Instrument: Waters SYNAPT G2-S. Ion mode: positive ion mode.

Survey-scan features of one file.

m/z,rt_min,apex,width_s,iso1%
980.593,3.50,2.6e3,127,-
727.951,3.50,2.3e3,165,-
335.125,3.55,1.5e4,331,24
425.215,3.55,1.4e4,328,-
573.359,3.55,3.4e3,350,-
600.466,3.55,2.7e3,257,-
364.357,3.60,1.5e4,12,-
535.901,3.60,5.6e3,181,-
638.972,3.60,5.6e3,157,-
580.428,3.60,4.8e3,309,-
660.438,3.60,3.3e3,364,-
756.534,3.60,3.0e3,96,-
341.265,3.60,2.9e3,353,-
908.550,3.60,2.8e3,15,-
548.899,3.60,2.7e3,35,-
215.091,3.60,2.6e3,309,-
503.308,3.60,2.5e3,67,-
355.221,3.60,2.5e3,177,-
121.101,3.60,2.4e3,41,-
557.412,3.65,1.2e4,321,28
690.494,3.65,5.9e3,314,-
836.087,3.65,4.7e3,151,-
727.024,3.65,4.6e3,139,-
534.052,3.65,3.2e3,81,-
151.097,3.65,3.2e3,347,-
604.410,3.65,3.0e3,168,-
965.717,3.65,2.8e3,125,-
316.264,3.65,2.6e3,29,-
563.068,3.65,2.6e3,26,-
319.226,3.65,2.6e3,160,-
877.663,3.65,2.5e3,38,-
482.861,3.65,2.5e3,35,-
634.448,3.65,2.5e3,18,-
267.171,3.65,2.4e3,194,-
992.744,3.70,1.3e4,127,-
1036.771,3.70,1.3e4,108,-
518.889,3.70,6.9e3,127,-
496.876,3.70,5.9e3,133,-
541.404,3.70,5.0e3,125,-
773.616,3.70,4.6e3,125,-
788.608,3.70,4.5e3,309,-
594.944,3.70,4.3e3,206,-
640.535,3.70,4.1e3,125,-
692.463,3.70,3.6e3,276,-
1082.803,3.70,3.4e3,70,-
513.888,3.70,3.2e3,200,-
729.591,3.70,3.0e3,87,-
857.598,3.70,3.0e3,67,-
581.895,3.70,2.8e3,101,-
548.727,3.70,2.6e3,47,-
740.463,3.70,2.5e3,70,-
255.232,3.70,2.5e3,61,-
969.651,3.70,2.5e3,18,-
303.232,3.70,2.4e3,21,-
579.426,3.75,1.7e4,328,60
904.692,3.75,1.5e4,122,-
948.718,3.75,1.3e4,133,54
791.559,3.75,1.2e4,145,85
813.572,3.75,8.0e3,139,50
660.985,3.75,6.5e3,125,-
474.863,3.75,4.9e3,139,63
832.634,3.75,4.6e3,296,-
1052.765,3.75,4.6e3,279,57
1008.739,3.75,4.5e3,180,60
1140.818,3.75,4.2e3,335,-
297.240,3.75,3.7e3,364,-
799.557,3.75,3.6e3,261,-
385.234,3.75,3.4e3,200,-
566.427,3.75,3.2e3,364,-
411.340,3.75,3.2e3,151,-
468.388,3.75,3.1e3,353,-
392.289,3.75,3.0e3,93,-
700.556,3.75,3.0e3,84,-
360.324,3.75,2.9e3,99,-
1185.848,3.75,2.9e3,38,-
526.887,3.75,2.8e3,131,-
1145.756,3.75,2.5e3,32,-
469.357,3.75,2.4e3,38,-
667.979,3.80,1.5e4,286,42
236.167,3.80,1.2e4,373,-
1168.850,3.80,1.1e4,131,-
584.928,3.80,6.2e3,116,76
920.687,3.80,5.0e3,197,-
251.047,3.80,4.0e3,315,-
778.045,3.80,3.9e3,299,-
556.384,3.80,3.3e3,151,-
519.041,3.80,3.2e3,154,-
757.998,3.80,2.9e3,52,-
771.050,3.80,2.9e3,53,-
615.411,3.80,2.8e3,163,-
672.980,3.80,2.8e3,87,-
994.750,3.80,2.7e3,67,-
584.473,3.80,2.7e3,119,-
1189.781,3.80,2.6e3,46,-
415.233,3.80,2.5e3,110,-
503.327,3.85,1.7e4,23,-
1080.797,3.85,1.3e4,131,-
557.915,3.85,7.4e3,283,-
562.915,3.85,6.1e3,121,-
431.241,3.85,5.3e3,321,-
817.643,3.85,5.2e3,159,-
1096.792,3.85,4.2e3,270,68
735.985,3.85,3.3e3,140,-
483.877,3.85,2.9e3,84,-
572.361,3.85,2.8e3,93,-
150.027,3.85,2.6e3,81,-
661.957,3.85,2.6e3,47,-
260.094,3.85,2.5e3,350,-
144.982,3.85,2.5e3,104,-
695.496,3.85,2.4e3,29,-
549.918,3.93,1.6e4,162,-
669.947,3.93,4.3e3,229,-
501.336,3.93,4.2e3,361,-
625.921,3.93,4.0e3,139,-
533.717,3.93,3.7e3,165,-
455.338,3.93,3.6e3,151,-
427.283,3.93,3.5e3,189,-
744.582,3.93,3.3e3,200,-
261.148,3.93,3.1e3,79,-
85.101,3.93,2.9e3,119,-
540.446,3.93,2.8e3,177,-
394.302,3.93,2.8e3,107,-
1013.675,3.93,2.7e3,73,-
639.946,3.93,2.7e3,26,-
858.100,3.93,2.6e3,64,-
325.272,3.93,2.5e3,23,-
308.207,3.98,1.5e4,376,-
601.940,3.98,1.3e4,328,-
860.665,3.98,1.2e4,121,53
772.613,3.98,9.5e3,130,-
682.998,3.98,6.1e3,128,-
513.385,3.98,5.8e3,203,-
876.660,3.98,4.6e3,247,-
691.960,3.98,4.4e3,270,-
628.954,3.98,4.1e3,151,-
1184.845,3.98,4.0e3,151,-
713.972,3.98,3.9e3,203,-
749.037,3.98,3.6e3,148,-
921.690,3.98,2.8e3,41,-
266.172,3.98,2.5e3,110,-
535.400,4.03,9.4e3,321,-
626.418,4.03,9.2e3,12,-
540.902,4.03,6.9e3,125,-
483.372,4.03,6.1e3,154,-
647.934,4.03,5.1e3,183,-
491.373,4.03,3.8e3,312,-
548.393,4.03,3.2e3,159,-
521.331,4.03,3.0e3,328,-
397.325,4.03,2.9e3,212,-
1141.821,4.03,2.7e3,49,-
706.486,4.03,2.4e3,34,-
504.874,4.03,2.4e3,29,-
1124.823,4.08,1.2e4,134,-
993.747,4.08,7.7e3,113,-
684.561,4.08,5.3e3,136,45
563.411,4.08,4.4e3,191,-
420.317,4.08,3.8e3,251,-
603.908,4.08,3.7e3,165,-
596.509,4.08,3.6e3,119,-
421.331,4.08,3.1e3,168,-
673.485,4.08,2.9e3,73,-
1126.829,4.08,2.9e3,70,-
661.482,4.08,2.3e3,29,-
1037.774,4.13,7.8e3,122,37
728.587,4.13,6.8e3,145,-
606.941,4.13,5.0e3,127,76
250.178,4.13,4.3e3,759,-
497.380,4.13,4.2e3,251,-
714.474,4.13,3.6e3,165,-
662.461,4.13,2.7e3,87,-
527.904,4.18,1.1e4,145,45
505.388,4.18,1.0e4,136,53
770.548,4.18,7.7e3,128,-
519.387,4.18,4.7e3,238,-
656.529,4.18,2.9e3,58,-
980.593,4.18,2.4e3,50,-
616.958,4.23,4.8e3,142,-
650.967,4.23,4.3e3,90,76
670.448,4.23,3.6e3,251,-
477.305,4.23,3.1e3,186,-
1170.854,4.23,2.8e3,90,-
836.590,4.23,2.6e3,61,-
311.313,4.23,2.2e3,26,-
594.445,4.28,1.2e4,203,-
816.641,4.28,1.2e4,130,-
648.436,4.28,3.8e3,244,-
629.456,4.28,3.5e3,157,-
137.107,4.28,2.7e3,312,-
372.232,4.28,2.5e3,212,-
950.723,4.28,2.4e3,58,-
95.086,4.28,2.2e3,32,-
572.431,4.33,9.1e3,154,-
696.437,4.33,3.2e3,350,-
240.171,4.33,2.2e3,87,-
460.277,4.41,2.3e3,55,-
226.180,4.41,2.3e3,52,-
471.331,4.46,2.4e3,99,-
289.253,4.46,2.4e3,98,-
741.459,4.51,2.6e3,235,-
447.345,4.56,3.3e3,145,-
516.301,4.56,2.7e3,162,-
617.885,4.56,2.2e3,32,-
339.289,4.61,1.2e4,18,-
478.962,4.61,2.8e3,12,-
409.181,4.61,2.6e3,163,-
749.462,4.61,2.3e3,29,-
302.143,4.66,8.0e3,359,-
376.315,4.66,6.3e3,23,-
182.063,4.66,3.0e3,184,-
344.227,4.66,2.8e3,168,-
331.215,4.66,2.7e3,119,-
224.128,4.66,2.7e3,119,-
321.131,4.66,2.6e3,107,-
469.328,4.72,1.5e4,142,32
472.287,4.72,4.1e3,148,-
289.179,4.72,2.5e3,73,-
486.305,4.77,2.9e3,110,-
293.174,4.77,2.8e3,186,-
455.342,4.77,2.8e3,17,-
727.950,4.82,2.5e3,23,-
121.101,4.82,2.3e3,61,-
343.296,4.82,2.1e3,55,-
678.473,4.82,2.0e3,26,-
433.331,4.89,3.8e3,194,-
393.209,4.89,2.4e3,78,-
310.206,4.89,2.4e3,35,-
473.289,4.89,2.1e3,32,-
471.286,4.95,1.2e4,162,-
634.448,4.95,2.5e3,122,-
262.113,5.00,3.8e3,367,-
444.333,5.00,3.4e3,367,-
601.875,5.00,2.5e3,125,-
485.302,5.05,8.3e3,142,-
176.110,5.05,2.3e3,32,-
229.107,5.05,2.2e3,29,-
169.117,5.05,2.1e3,40,-
210.160,5.10,2.9e3,116,-
133.068,5.10,2.6e3,38,-
172.170,5.10,2.2e3,81,-
533.385,5.15,3.4e3,370,-
153.102,5.15,2.7e3,168,-
216.129,5.15,2.6e3,128,-
754.535,5.20,1.7e4,12,-
808.512,5.20,1.4e4,17,48
483.375,5.20,3.6e3,17,-
756.536,5.20,3.4e3,32,-
717.463,5.20,2.5e3,119,-
254.248,5.20,2.3e3,64,-
312.167,5.20,2.1e3,35,-
464.836,5.25,4.0e3,367,-
537.352,5.25,2.9e3,38,-
719.946,5.25,2.7e3,66,-
483.343,5.25,2.7e3,64,-
555.354,5.25,2.6e3,142,-
477.310,5.25,2.5e3,43,-
365.162,5.30,2.4e3,84,-
980.593,5.30,2.3e3,49,-
629.458,5.30,2.1e3,29,-
752.518,5.38,1.5e4,14,-
339.289,5.38,1.4e4,14,-
152.989,5.38,3.2e3,335,-
697.932,5.38,2.9e3,367,-
455.340,5.38,2.8e3,40,-
579.862,5.38,2.5e3,32,-
449.364,5.38,2.5e3,116,-
95.086,5.38,2.3e3,38,-
477.298,5.43,2.4e3,43,-
225.179,5.43,2.3e3,90,-
316.264,5.43,2.2e3,55,-
229.141,5.48,1.3e4,334,-
784.503,5.48,4.1e3,15,-
617.886,5.48,2.3e3,43,-
393.209,5.48,2.2e3,20,-
701.493,5.53,1.2e4,334,-
168.048,5.53,2.7e3,139,-
558.413,5.53,2.5e3,84,-
129.103,5.53,2.4e3,43,-
256.137,5.53,2.4e3,81,-
735.436,5.58,8.2e3,12,-
719.445,5.58,4.8e3,318,-
621.438,5.58,2.9e3,300,-
857.593,5.63,4.0e3,20,-
489.314,5.63,2.9e3,122,-
788.521,5.68,1.0e4,20,-
241.204,5.68,2.4e3,40,-
218.120,5.68,2.2e3,23,-
158.096,5.68,2.1e3,26,-
259.099,5.73,2.6e3,29,-
590.423,5.78,2.4e3,110,-
385.234,5.78,2.3e3,49,-
195.149,5.78,2.3e3,98,-
872.538,5.86,2.8e3,23,-
363.310,5.86,2.2e3,20,-
118.123,5.91,2.9e3,328,-
714.505,5.96,1.5e4,12,-
573.487,5.96,1.2e4,12,-
627.533,5.96,1.1e4,15,49
736.488,5.96,3.6e3,18,-
667.413,5.96,2.6e3,70,-
649.518,6.01,7.6e3,12,-
267.159,6.01,2.8e3,328,-
393.209,6.01,2.7e3,23,-
226.180,6.01,2.5e3,23,-
579.862,6.01,2.2e3,18,-
625.517,6.06,1.6e4,12,-
810.528,6.06,8.8e3,9,-
175.148,6.06,6.3e3,18,-
135.117,6.06,6.1e3,20,-
832.517,6.06,5.6e3,12,-
500.321,6.06,5.5e3,38,-
367.333,6.06,3.9e3,264,-
109.101,6.06,3.9e3,206,-
121.101,6.06,3.8e3,40,-
312.168,6.06,3.7e3,52,-
254.248,6.06,3.4e3,38,-
638.571,6.06,3.1e3,73,-
705.938,6.06,2.8e3,148,-
836.087,6.06,2.5e3,21,-
782.509,6.11,1.6e4,15,-
673.484,6.11,2.9e3,99,-
303.232,6.11,2.3e3,130,-
786.506,6.21,8.5e3,20,-
104.107,6.21,3.5e3,168,-
912.512,6.26,1.6e4,11,-
771.484,6.26,1.2e4,20,-
494.565,6.44,5.2e3,95,-
415.273,6.44,3.7e3,15,-
132.965,6.44,2.6e3,29,-
168.048,6.44,2.2e3,12,-
832.633,6.49,7.7e3,12,-
1184.846,6.49,2.8e3,35,-
669.947,6.49,2.6e3,15,89
210.160,6.49,2.3e3,15,-
349.183,6.49,2.2e3,12,-
590.427,6.49,2.2e3,15,-
489.314,6.54,2.5e3,29,-
133.068,6.54,2.3e3,12,-
733.519,6.59,1.6e4,26,-
792.556,6.59,1.2e4,12,-
858.525,6.65,1.0e4,12,54
355.283,6.70,5.1e3,29,-
343.296,6.70,2.8e3,107,-
858.600,6.75,1.2e4,14,-
455.339,6.82,2.7e3,26,-
433.330,6.88,2.6e3,18,-
339.289,6.93,1.6e4,17,-
777.542,7.03,1.4e4,15,-
226.120,7.03,1.3e4,23,-
478.328,7.03,1.3e4,20,-
880.487,7.03,1.2e4,12,-
861.669,7.03,5.2e3,32,-
640.586,7.13,1.6e4,29,41
834.525,7.13,5.7e3,20,-
103.956,7.18,9.4e3,17,-
171.993,7.18,8.5e3,90,-
144.982,7.18,7.3e3,14,-
132.965,7.18,3.8e3,72,-
719.445,7.18,3.6e3,49,-
269.227,7.23,1.4e4,14,-
785.489,7.23,1.1e4,20,-
500.321,7.23,2.6e3,66,-
792.588,7.31,1.3e4,14,45
148.977,7.31,4.9e3,87,-
201.002,7.36,3.4e3,353,-
1008.739,7.36,2.6e3,20,-
607.441,7.36,2.4e3,23,-
420.317,7.46,2.4e3,41,-
792.555,7.51,1.5e4,12,48
892.539,7.51,4.5e3,20,-
337.273,7.51,3.7e3,18,-
717.464,7.56,2.6e3,70,-
748.531,7.61,1.5e4,21,-
151.097,7.61,2.6e3,84,-
319.226,7.61,2.5e3,38,-
168.048,7.61,2.5e3,44,-
153.139,7.61,2.3e3,29,-
666.602,7.66,1.3e4,90,-
114.092,7.66,3.1e3,73,-
273.167,7.66,3.0e3,55,-
468.388,7.66,2.8e3,70,-
210.160,7.66,2.6e3,52,-
778.538,7.71,1.6e4,14,-
535.334,7.71,3.8e3,379,-
496.876,7.71,2.9e3,93,-
590.423,7.71,2.6e3,73,-
173.991,7.71,2.4e3,49,-
465.338,7.79,3.0e3,73,-
333.147,7.79,2.6e3,55,-
513.324,7.79,2.5e3,23,-
215.091,7.79,2.5e3,32,-
355.283,7.79,2.4e3,20,-
133.068,7.79,2.3e3,17,-
336.129,7.84,2.9e3,55,-
580.428,7.84,2.9e3,58,-
152.989,7.84,2.9e3,81,-
489.314,7.84,2.9e3,49,-
341.265,7.84,2.7e3,52,-
470.332,7.84,2.7e3,52,-
555.353,7.84,2.6e3,43,-
501.337,7.89,3.3e3,84,-
